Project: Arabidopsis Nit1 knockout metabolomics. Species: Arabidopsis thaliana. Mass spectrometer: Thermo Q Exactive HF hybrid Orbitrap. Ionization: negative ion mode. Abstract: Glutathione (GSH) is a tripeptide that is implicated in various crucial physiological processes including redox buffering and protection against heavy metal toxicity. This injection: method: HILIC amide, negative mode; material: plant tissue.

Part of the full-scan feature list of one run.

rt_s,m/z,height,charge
530,178.072,2.7e5,-
530,475.131,2.6e5,-
531,224.077,2.5e6,1
531,160.061,7.8e5,-
532,201.135,1.1e6,1
532,129.018,7.4e5,-
532,358.158,6.3e5,1
532,175.072,4.2e5,-
532,212.041,3.7e5,-
532,146.965,2.6e6,-
532,217.991,8.8e5,-
532,250.018,7.7e5,-
532,224.068,4.1e5,-
532,206.067,3.8e5,-
532,291.047,2.9e5,-
532,275.125,2.7e5,-
533,346.056,1.2e6,1
534,124.983,1.1e6,-
534,254.015,3.0e5,-
534,317.055,2.4e6,1
534,167.996,2.8e5,-
535,115.003,2.6e6,-
535,299.100,2.3e6,1
535,406.121,1.8e6,1
535,164.056,5.5e5,-
535,343.125,3.3e5,1
536,91.002,2.0e6,-
536,243.018,1.4e6,1
536,217.083,7.9e5,1
536,104.034,6.8e5,-
536,469.089,5.7e5,1
536,328.059,4.0e5,-
537,330.068,4.1e5,-
537,613.161,3.1e5,1
537,474.059,2.9e5,1
538,78.958,7.0e5,-
538,249.055,3.2e5,-
539,166.974,2.2e6,1
539,229.083,3.4e5,1
539,134.017,1.4e6,-
